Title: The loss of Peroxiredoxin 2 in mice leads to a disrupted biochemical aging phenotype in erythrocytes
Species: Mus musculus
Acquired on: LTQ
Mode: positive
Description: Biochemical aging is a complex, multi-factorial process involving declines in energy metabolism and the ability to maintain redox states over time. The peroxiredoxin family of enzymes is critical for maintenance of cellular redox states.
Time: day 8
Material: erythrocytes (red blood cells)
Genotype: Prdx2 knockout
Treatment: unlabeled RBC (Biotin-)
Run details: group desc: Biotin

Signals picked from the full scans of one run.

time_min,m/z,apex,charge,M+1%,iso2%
4.83,752.8,3.8e5,1,51,-
4.83,743.9,3.5e5,-,-,-
4.83,745.9,3.0e5,-,-,-
4.83,744.9,2.9e5,-,-,-
4.83,620.2,1.9e5,-,-,-
4.83,740.6,1.6e5,1,48,-
4.83,731.8,1.5e5,-,-,-
4.83,607.4,1.2e5,-,-,-
4.83,914.3,1.0e5,-,-,-
4.84,630.4,7.1e5,1,44,-
4.84,637.6,4.4e5,1,61,-
4.84,762.5,3.0e5,-,-,-
4.84,632.1,2.9e5,-,-,-
4.84,633.5,1.6e5,1,65,-
4.84,626.3,1.3e5,-,-,-
4.84,555.4,1.3e5,-,-,-
4.84,749.1,1.2e5,1,48,-
4.84,641.3,1.1e5,-,-,-
4.84,738.9,1.1e5,-,-,-
4.84,645.2,5.0e5,-,-,-
4.84,646.1,4.6e5,-,-,-
4.84,652.3,4.3e5,-,-,-
4.84,653.1,3.9e5,1,53,-
4.84,639.3,3.0e5,1,34,-
4.84,770.5,2.9e5,1,60,-
4.84,761.5,2.5e5,-,-,-
4.84,772.2,2.2e5,-,-,-
4.84,556.2,1.9e5,1,58,17
4.84,781.0,1.9e5,-,-,-
4.84,635.1,1.7e5,-,-,-
4.84,549.8,1.5e5,-,-,-
4.84,544.5,1.3e5,-,-,-
4.84,629.4,1.3e5,-,-,-
4.84,643.9,1.1e5,-,-,-
4.84,642.8,1.1e5,-,-,-
4.84,766.7,1.1e5,1,45,-
4.85,659.7,4.2e5,1,52,-
4.85,667.1,3.6e5,-,-,-
4.85,779.2,2.4e5,-,-,-
4.85,568.0,1.9e5,-,-,-
4.85,575.2,1.8e5,-,-,-
4.85,646.5,1.7e5,-,-,-
4.85,574.3,1.7e5,-,-,-
4.85,563.2,1.5e5,1,31,-
4.85,664.3,1.5e5,-,-,-
4.85,656.9,1.4e5,1,45,-
4.85,649.5,1.4e5,1,57,21
4.85,655.7,1.4e5,-,-,-
4.85,796.6,1.3e5,-,-,-
4.85,642.3,1.2e5,1,57,-
4.85,644.5,1.1e5,-,-,-
4.85,648.5,9.7e4,-,-,-
4.85,559.6,9.6e4,1,31,-
4.86,674.3,4.2e5,1,51,-
4.86,593.8,2.6e5,-,-,-
4.86,681.7,2.6e5,-,-,-
4.86,580.7,2.3e5,-,-,-
4.86,587.1,2.2e5,-,-,-
4.86,581.6,2.1e5,-,-,-
4.86,671.8,2.0e5,-,-,-
4.86,676.0,2.0e5,1,33,-
4.86,683.4,1.8e5,-,-,-
4.86,797.6,1.4e5,-,-,-
4.86,665.5,1.2e5,1,48,-
4.86,588.7,1.1e5,-,-,-
4.86,578.0,9.4e4,-,-,-
4.86,600.4,2.2e5,-,-,-
4.86,688.9,2.1e5,-,-,-
4.86,599.4,2.1e5,-,-,-
4.86,703.6,2.0e5,1,57,-
4.86,593.1,1.9e5,-,-,-
4.86,618.6,1.4e5,-,-,-
4.86,690.6,1.3e5,-,-,-
4.86,668.7,1.1e5,-,-,-
4.86,697.2,1.0e5,-,-,-
4.87,612.2,2.1e5,-,-,-
4.87,613.2,1.5e5,-,-,-
4.87,606.8,1.3e5,-,-,-
4.88,624.9,1.6e5,-,-,-
4.90,418.2,1.2e5,-,-,-
4.90,186.2,4.4e5,1,16,-
4.92,225.2,1.6e5,1,23,-
4.94,344.3,2.0e5,-,-,-
4.94,288.2,1.4e5,-,-,-
4.94,547.4,1.0e5,1,35,-
4.96,347.0,1.6e5,1,35,-
4.96,346.0,1.3e5,-,-,-
5.01,332.3,1.3e5,-,-,-
5.03,247.9,3.4e5,1,15,9
5.03,231.1,1.0e5,-,-,-
5.04,292.0,4.4e5,1,20,-
5.04,297.2,2.2e5,1,21,-
5.04,811.0,1.6e5,-,-,-
5.05,372.4,1.4e5,1,30,13
5.06,300.1,3.7e5,1,25,-
5.06,232.0,3.6e5,1,18,-
5.06,263.8,2.8e5,1,20,-
5.06,269.2,2.1e5,-,-,-
5.06,215.1,1.5e5,-,-,-
5.08,291.2,1.2e5,-,-,-
